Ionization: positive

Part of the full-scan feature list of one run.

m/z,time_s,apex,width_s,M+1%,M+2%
678.100,291,3.8e1,3,-,-
763.193,291,2.4e1,3,-,-
1511.444,292,5.2e1,3,-,-
1564.365,292,2.9e1,4,-,-
816.211,292,1.9e1,3,-,-
1233.325,292,1.8e1,2,-,-
740.820,292,1.8e1,2,-,-
1263.351,292,6.1e1,3,-,-
812.665,292,3.3e1,5,-,-
1594.341,293,5.7e1,5,115,79
797.673,293,4.9e1,6,-,-
784.197,293,2.2e1,5,-,-
412.571,293,1.1e1,3,-,-
413.075,293,4.3e1,4,-,-
785.198,293,3.9e1,3,-,-
819.216,293,1.9e1,4,-,-
405.085,293,1.5e1,6,-,-
788.203,293,1.1e1,6,-,-
414.074,294,2.1e1,5,-,-
463.122,295,4.8e1,3,-,-
154.999,295,2.2e1,4,-,-
525.143,295,1.6e1,5,-,-
851.263,295,3.9e1,3,-,-
607.170,295,1.9e1,5,-,-
175.149,296,4.5e1,2,-,-
110.019,296,1.1e1,4,-,-
130.970,296,3.0e1,14,-,-
225.081,296,2.5e1,3,-,-
469.052,296,1.3e1,4,-,-
319.052,297,1.7e1,3,-,-
405.119,297,1.2e1,3,-,-
495.139,297,3.6e1,5,-,-
596.181,297,3.2e1,5,-,-
273.172,298,2.0e1,4,-,-
112.018,298,1.5e1,10,-,-
579.176,298,4.9e1,4,-,-
355.125,298,4.7e1,4,-,-
186.965,298,3.0e1,7,-,-
624.283,298,2.9e1,5,-,-
393.214,298,1.8e1,5,-,-
578.170,299,3.9e1,6,-,-
565.159,299,1.4e1,2,-,-
109.104,299,2.9e1,3,-,-
673.215,299,1.4e1,3,-,-
115.968,299,1.3e1,9,-,-
142.968,300,1.6e1,3,-,-
742.200,300,2.1e1,2,-,-
802.224,301,2.1e1,6,-,-
510.240,301,5.5e1,3,-,-
189.094,301,5.0e1,3,-,-
596.173,301,3.5e1,4,-,-
158.009,301,2.0e1,8,-,-
419.142,301,2.0e1,2,-,-
819.748,301,1.8e1,3,-,-
371.215,302,4.4e1,3,-,-
738.123,302,3.0e1,3,-,-
624.272,302,3.0e1,3,-,-
539.184,302,1.8e1,3,-,-
701.183,303,4.7e1,3,-,-
540.239,303,3.9e1,3,-,-
130.969,303,3.2e1,5,-,-
237.114,303,3.1e1,3,-,-
596.303,303,1.5e1,7,-,-
589.197,304,3.6e1,2,-,-
689.197,304,1.7e1,3,-,-
113.968,305,5.4e1,6,-,-
442.236,306,6.3e1,4,-,-
127.042,306,3.0e1,2,-,-
401.163,306,2.3e1,3,-,-
479.128,307,2.5e1,3,-,-
839.073,307,2.1e1,5,-,-
795.130,307,1.7e1,5,-,-
100.508,307,1.1e1,9,-,-
158.005,307,2.2e1,4,-,-
569.196,308,5.1e1,3,-,-
553.255,308,2.3e1,3,-,-
201.013,308,1.9e1,3,-,-
112.017,309,2.3e1,7,-,-
110.022,310,1.5e1,7,-,-
128.954,310,3.5e1,21,-,-
800.180,310,2.9e1,4,-,-
155.006,310,2.6e1,5,-,-
588.334,311,5.5e1,3,-,-
640.195,311,2.5e1,3,-,-
111.020,311,3.8e1,22,-,-
800.195,311,3.1e1,4,-,-
113.966,312,5.7e1,12,-,-
111.985,312,1.7e1,4,-,-
182.990,312,1.7e1,5,-,-
110.019,313,1.5e1,16,-,-
351.074,313,3.2e1,3,-,-
550.248,314,2.7e1,7,-,-
209.157,314,2.5e1,4,-,-
115.964,315,1.1e1,5,-,-
862.217,316,4.0e1,3,-,-
130.969,316,3.9e1,50,-,-
875.181,316,2.2e1,4,-,-
158.005,316,1.7e1,6,-,-
1530.298,317,4.6e1,4,-,-
1351.328,317,4.4e1,2,-,-
898.140,317,1.8e1,4,-,-
592.057,318,4.2e1,5,-,-
332.083,318,2.7e1,7,-,-
633.090,318,2.4e1,4,-,-
983.270,318,2.3e1,3,-,-
525.133,319,5.0e1,5,-,-
215.189,319,3.2e1,3,-,-
469.052,319,2.4e1,6,-,-
831.204,319,2.4e1,5,-,-
102.092,319,1.8e1,9,-,-
112.021,320,1.4e1,6,-,-
550.265,320,1.1e1,3,-,-
351.078,320,4.4e1,3,-,-
469.042,320,2.2e1,4,-,-
352.092,320,1.7e1,3,-,-
149.134,321,3.7e1,3,-,-
267.075,322,2.1e1,3,-,-
313.105,322,1.2e1,3,-,-
837.819,323,1.5e1,2,-,-
815.210,323,1.6e1,4,-,-
520.241,324,6.2e1,6,-,-
100.509,324,1.7e1,21,-,-
449.116,324,2.5e1,3,-,-
741.216,324,2.0e1,11,-,-
128.953,325,3.8e1,10,-,-
110.021,325,2.0e1,12,-,-
185.989,325,1.4e1,5,-,-
112.020,325,1.4e1,6,-,-
725.228,326,2.0e1,2,-,-
685.174,327,1.7e1,4,-,-
776.218,327,1.5e1,4,-,-
111.984,328,1.1e1,4,-,-
175.154,329,3.5e1,5,-,-
201.013,329,1.9e1,5,-,-
437.167,329,1.4e1,5,-,-
115.966,330,1.4e1,18,-,-
834.243,331,3.6e1,3,-,-
829.209,331,2.3e1,5,-,-
714.215,331,3.4e1,3,-,-
790.159,331,2.9e1,5,-,-
182.986,331,2.3e1,2,-,-
771.218,332,4.8e1,5,45,-
102.093,332,2.8e1,16,-,-
672.210,332,2.7e1,4,-,-
711.180,332,1.9e1,4,-,-
514.156,332,4.9e1,4,-,-
736.229,332,4.4e1,3,-,-
761.224,332,3.7e1,4,-,-
517.160,332,3.2e1,4,-,-
177.056,332,1.8e1,5,-,-
672.185,332,1.6e1,5,-,-
641.196,333,2.1e1,4,-,-
793.170,333,1.1e1,4,-,-
835.255,333,4.1e1,4,-,-
683.196,333,1.6e1,3,-,-
823.248,333,1.1e1,4,-,-
595.298,334,5.8e1,4,-,-
285.069,334,1.6e1,4,-,-
593.196,334,1.4e1,3,-,-
158.007,335,1.8e1,9,-,-
128.953,336,3.6e1,4,-,-
837.292,336,1.2e1,4,-,-
100.513,336,1.1e1,6,-,-
741.230,337,2.0e1,3,-,-
468.242,338,4.6e1,4,-,-
401.164,338,2.0e1,6,-,-
112.017,338,2.3e1,17,-,-
115.969,338,1.4e1,3,-,-
563.284,339,2.8e1,4,-,-
186.959,340,3.0e1,8,-,-
209.082,340,1.2e1,5,-,-
114.972,341,1.6e1,6,-,-
113.966,342,6.2e1,15,-,-
494.131,343,1.7e1,5,-,-
115.967,343,1.7e1,8,-,-
711.190,343,1.4e1,6,-,-
158.007,346,2.2e1,2,-,-
130.011,349,1.2e1,7,-,-
759.215,350,3.9e1,2,-,-
719.222,350,2.7e1,4,-,-
493.147,352,1.8e1,5,-,-
1126.698,352,1.4e1,7,-,-
306.025,353,2.1e1,3,-,-
237.965,353,5.7e1,4,-,-
121.030,354,3.1e1,4,-,-
831.225,354,2.5e1,4,-,-
171.149,354,1.4e1,5,-,-
527.169,355,2.1e1,4,-,-
169.982,355,1.2e1,5,-,-
689.211,356,3.7e1,4,-,-
1285.998,356,3.6e1,5,-,-
111.982,356,1.9e1,4,-,-
411.037,356,1.1e1,3,-,-
201.009,357,1.9e1,6,-,-
158.004,357,1.3e1,5,-,-
719.383,357,1.2e1,4,-,-
1142.804,357,1.3e1,6,-,-
186.961,358,2.8e1,5,-,-
801.234,358,1.3e1,2,-,-
687.205,359,3.6e1,3,-,-
